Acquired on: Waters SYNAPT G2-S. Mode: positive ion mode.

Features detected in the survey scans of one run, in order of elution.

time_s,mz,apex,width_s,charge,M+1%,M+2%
562,553.3110,1.3e4,11,1,44,-
562,559.3815,1.3e4,10,1,40,-
562,515.3554,1.2e4,11,1,35,-
562,980.5894,1.1e4,8,1,62,-
562,957.4922,9.8e3,10,1,59,-
562,985.5448,9.4e3,8,-,-,-
562,501.7894,7.3e3,14,2,70,-
562,1001.5186,7.3e3,8,-,-,-
562,496.3374,7.1e3,6,-,-,-
562,479.7766,5.5e3,8,-,-,-
562,345.1883,5.4e3,15,-,-,-
562,381.1080,5.3e3,10,-,-,-
562,499.3111,4.7e3,12,-,-,-
564,449.2852,3.0e4,13,1,28,-
564,848.5114,2.9e4,9,1,50,-
564,804.4857,2.9e4,9,1,46,-
564,493.3113,2.9e4,11,1,32,-
564,809.4400,2.2e4,9,1,49,-
564,853.4662,2.1e4,9,1,54,-
564,725.3511,1.8e4,15,1,45,52
564,488.3558,1.5e4,11,1,30,-
564,869.4402,1.4e4,9,-,-,-
564,825.4150,1.3e4,13,-,-,-
564,471.3299,1.2e4,13,-,-,-
564,303.2303,1.1e4,21,1,22,-
564,913.4678,1.0e4,13,-,-,-
564,427.3033,9.9e3,13,-,-,-
564,316.2834,9.3e3,6,-,-,-
564,313.2336,9.0e3,6,-,-,-
564,509.2853,8.4e3,11,-,-,-
564,787.4589,8.2e3,9,1,75,-
564,444.3298,8.1e3,9,-,-,-
564,707.3427,8.1e3,15,1,52,52
564,651.4205,7.9e3,13,1,51,-
564,831.4862,7.1e3,9,1,80,-
564,593.4382,6.7e3,30,2,62,-
564,465.2591,6.6e3,9,-,-,-
564,203.1060,6.2e3,19,-,-,-
564,690.4029,6.1e3,28,-,-,-
564,723.3490,6.0e3,15,1,34,-
564,269.2081,5.0e3,8,-,-,-
564,343.2229,4.9e3,47,-,-,-
566,399.2487,8.4e4,9,1,19,-
566,335.1239,8.0e4,9,1,19,-
566,421.2309,4.7e4,9,1,18,-
566,716.4328,3.0e4,9,1,46,-
566,760.4590,2.7e4,11,1,49,-
566,721.3888,2.5e4,9,1,47,-
566,672.4077,2.4e4,9,1,47,-
566,677.3628,2.3e4,9,1,45,-
566,405.2591,2.2e4,13,-,-,-
566,765.4148,2.2e4,13,1,48,-
566,633.3370,2.1e4,13,1,45,-
566,351.0979,1.7e4,9,-,-,-
566,781.3885,1.4e4,9,1,37,-
566,737.3616,1.4e4,9,-,-,-
566,437.2046,1.1e4,7,-,-,-
566,699.4071,1.0e4,9,-,-,-
566,693.3367,1.0e4,7,-,-,-
566,299.1603,9.8e3,7,-,-,-
566,595.9164,8.6e3,25,1,24,-
566,743.4330,8.5e3,13,-,-,-
566,611.3548,8.5e3,13,-,-,-
566,276.0516,7.7e3,11,-,-,-
566,275.2358,4.9e3,15,-,-,-
569,589.3108,2.8e4,9,-,-,-
569,628.3824,2.0e4,13,1,43,-
569,545.2844,1.5e4,11,-,-,-
569,388.3919,1.4e4,7,-,-,-
569,567.3292,1.0e4,9,-,-,-
569,649.3112,8.1e3,9,-,-,-
569,585.3620,7.9e3,7,-,-,-
569,272.2575,7.0e3,11,-,-,-
569,273.1836,6.4e3,15,-,-,-
569,879.5243,5.8e3,9,-,-,-
569,177.1633,5.4e3,13,-,-,-
569,874.5680,4.7e3,9,-,-,-
571,411.0915,6.5e4,9,1,35,22
571,355.0685,4.5e4,9,1,33,23
571,371.0995,3.2e4,9,1,34,-
571,427.0656,1.8e4,9,1,33,-
571,281.0499,1.4e4,9,-,-,-
571,747.4456,7.2e3,8,-,-,-
571,791.4718,6.7e3,9,-,-,-
571,835.4979,6.3e3,9,-,-,-
573,340.3922,6.3e4,8,-,-,-
573,301.1397,5.3e4,11,1,17,-
573,368.4232,5.0e4,11,1,27,-
573,149.0229,3.9e4,15,-,-,-
573,573.9036,8.0e3,21,-,-,-
573,317.1139,4.9e3,9,-,-,-
575,571.4249,6.9e3,19,2,59,-
577,581.8926,6.2e3,17,-,-,-
577,310.3091,6.0e3,27,-,-,-
577,252.1582,4.8e3,8,-,-,-
579,551.8902,6.9e3,21,2,89,-
579,559.8804,5.3e3,12,-,-,-
579,441.2598,4.7e3,14,-,-,-
581,465.3424,2.7e4,6,-,-,-
581,722.5010,1.7e4,10,1,41,-
581,227.1995,1.6e4,21,1,15,-
581,228.2310,1.3e4,8,-,-,-
581,727.4554,1.2e4,10,-,-,-
581,766.5266,9.6e3,12,1,56,-
581,771.4810,8.0e3,10,-,-,-
581,810.5536,6.8e3,8,-,-,-
581,705.4788,6.1e3,10,-,-,-
581,815.5077,5.3e3,8,-,-,-
583,427.3871,7.4e5,6,1,26,4
583,324.3246,6.0e5,6,1,20,-
583,634.4489,4.3e4,11,1,38,-
583,639.4035,3.2e4,11,1,35,-
583,678.4745,2.6e4,10,1,45,-
583,655.3785,2.3e4,13,1,41,-
583,683.4300,2.0e4,13,1,38,-
583,617.4226,1.6e4,11,1,43,-
583,699.4038,1.6e4,13,-,-,-
583,743.4302,1.1e4,12,-,-,-
583,661.4488,1.1e4,10,1,40,-
585,368.4231,6.1e5,7,1,24,-
585,507.3266,1.3e5,11,1,27,-
585,546.3973,8.1e4,9,1,34,-
585,551.3525,8.0e4,9,1,30,-
585,502.3711,6.9e4,11,1,29,-
585,590.4229,6.5e4,11,1,34,-
585,485.3447,5.7e4,11,1,29,-
585,595.3781,5.0e4,11,1,33,-
585,523.3004,4.3e4,11,1,31,-
585,529.3706,4.2e4,9,1,40,-
585,567.3262,4.1e4,9,1,33,16
585,611.3525,3.6e4,11,1,35,-
585,573.3966,2.6e4,11,1,39,-
585,291.2300,6.4e3,11,-,-,-
585,529.8767,4.8e3,19,-,-,-
587,463.3005,1.4e5,11,1,25,-
587,419.2745,9.7e4,11,1,25,-
587,441.3188,6.3e4,11,1,26,-
587,458.3453,3.9e4,11,1,29,-
587,479.2746,3.7e4,11,1,28,-
587,397.2926,2.6e4,11,-,-,-
587,375.2485,2.3e4,11,-,-,-
587,435.2484,2.1e4,11,-,-,-
587,271.1526,1.4e4,11,-,-,-
587,315.1787,1.2e4,9,-,-,-
590,299.1990,3.6e5,11,-,-,-
590,673.4038,2.7e5,11,1,41,10
590,689.3781,8.8e4,11,1,40,-
590,707.3411,3.9e4,11,1,43,49
590,215.1419,3.8e4,11,-,-,-
590,373.1286,1.3e4,11,-,-,-
594,1040.6231,1.4e4,8,-,-,-
